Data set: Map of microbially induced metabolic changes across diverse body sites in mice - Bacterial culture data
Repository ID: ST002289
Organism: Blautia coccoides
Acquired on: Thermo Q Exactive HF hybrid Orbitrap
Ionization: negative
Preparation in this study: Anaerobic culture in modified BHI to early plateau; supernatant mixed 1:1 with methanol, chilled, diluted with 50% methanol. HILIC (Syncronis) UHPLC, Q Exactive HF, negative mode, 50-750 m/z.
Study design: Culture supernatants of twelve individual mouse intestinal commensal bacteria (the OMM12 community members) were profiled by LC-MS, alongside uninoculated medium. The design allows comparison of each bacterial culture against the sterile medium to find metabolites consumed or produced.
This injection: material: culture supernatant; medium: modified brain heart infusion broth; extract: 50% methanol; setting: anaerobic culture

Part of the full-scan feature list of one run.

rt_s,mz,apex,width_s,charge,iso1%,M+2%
266,118.992,1.2e4,7,-,-,-
266,451.254,1.0e4,10,-,-,-
267,243.061,9.4e4,8,1,7,-
267,158.045,4.9e4,7,-,-,-
267,226.082,2.7e4,7,-,-,-
267,162.982,2.3e4,11,-,-,-
267,89.040,2.2e4,16,-,-,-
267,519.211,2.0e4,4,-,-,-
267,190.071,1.7e4,9,-,-,-
267,374.129,1.5e4,48,-,-,-
267,203.018,1.3e4,6,-,-,-
267,348.152,1.2e4,4,-,-,-
268,362.147,5.7e4,5,1,14,33
268,411.187,5.6e4,5,1,21,-
268,157.871,4.9e4,15,-,-,-
268,434.158,2.3e4,4,-,-,-
268,394.158,1.8e4,4,-,-,-
268,249.060,1.6e4,7,-,-,-
269,326.134,1.1e5,4,-,-,-
269,309.105,7.1e4,4,-,-,-
269,277.095,3.7e4,5,-,-,-
269,483.244,2.6e4,4,-,-,-
269,389.166,2.5e4,5,-,-,-
269,341.043,2.4e4,4,-,-,-
269,348.116,2.4e4,5,-,-,-
269,568.296,2.1e4,4,-,-,-
269,89.008,2.0e4,8,-,-,-
269,249.054,1.9e4,5,-,-,-
269,295.066,1.9e4,6,-,-,-
269,426.095,1.5e4,5,-,-,-
269,361.114,1.5e4,7,-,-,-
269,299.918,1.3e4,79,-,-,-
269,387.048,1.2e4,4,-,-,-
270,144.030,7.8e4,5,-,-,-
270,322.103,3.2e4,6,1,17,-
270,115.020,2.4e4,23,-,-,-
270,159.869,1.9e4,14,-,-,-
270,312.074,1.3e4,5,-,-,-
270,136.909,1.1e4,39,-,-,-
270,206.996,1.1e4,6,-,-,-
270,227.016,1.3e4,6,-,-,-
270,115.040,1.1e4,7,-,-,-
270,430.028,1.1e4,43,-,-,-
271,199.108,3.9e4,8,-,-,-
271,188.932,1.8e4,39,-,-,-
271,180.899,1.6e4,41,-,-,-
271,443.190,1.5e4,11,-,-,-
271,331.092,1.3e4,5,-,-,-
272,185.949,5.4e4,10,-,-,-
272,102.948,4.9e4,41,-,-,-
272,102.956,3.0e4,44,-,-,-
272,196.978,1.1e4,20,-,-,-
273,84.990,7.9e4,39,-,-,-
273,128.959,6.1e4,79,-,-,-
273,244.849,4.0e4,14,-,-,-
273,246.846,3.7e4,12,-,-,-
273,249.807,3.7e4,4,-,-,-
273,250.071,1.4e4,5,-,-,-
273,248.843,1.4e4,12,-,-,-
273,299.098,1.1e4,6,-,-,-
273,157.036,4.6e4,4,-,-,-
273,339.198,4.1e4,10,1,19,-
273,258.915,1.2e4,34,-,-,-
273,245.113,1.1e4,7,-,-,-
273,113.988,1.1e4,41,-,-,-
274,376.113,1.2e4,5,-,-,-
275,143.045,2.2e4,7,-,-,-
275,144.943,1.4e4,44,-,-,-
275,101.941,1.1e4,42,-,-,-
275,202.035,6.7e4,11,-,-,-
275,113.035,6.5e4,7,-,-,-
275,325.079,2.4e4,4,-,-,-
275,275.069,2.0e4,11,-,-,-
275,301.074,1.2e4,4,-,-,-
275,228.087,1.1e4,5,-,-,-
275,202.996,1.1e4,4,-,-,-
275,298.176,1.1e4,6,-,-,-
275,533.223,1.1e4,3,-,-,-
276,341.043,7.6e4,5,1,9,9
276,325.183,7.4e4,13,1,19,-
276,348.116,6.4e4,5,1,14,-
276,242.115,4.2e4,5,-,-,-
276,403.956,3.8e4,4,-,-,-
276,401.959,3.7e4,5,-,-,-
276,197.129,3.6e4,5,-,-,-
276,387.048,3.5e4,5,-,-,-
276,261.087,3.4e4,4,-,-,-
276,505.226,3.0e4,4,-,-,-
276,331.149,2.7e4,4,-,-,-
276,526.224,2.7e4,5,-,-,-
276,299.076,2.6e4,5,-,-,-
276,396.061,2.3e4,5,-,-,-
276,353.131,2.2e4,4,-,-,-
276,145.931,2.2e4,26,-,-,-
276,146.923,2.1e4,16,-,-,-
276,263.100,2.0e4,6,-,-,-
276,421.181,1.8e4,5,-,-,-
276,300.101,1.6e4,4,-,-,-
276,369.030,1.6e4,6,-,-,-
276,405.953,1.2e4,4,-,-,-
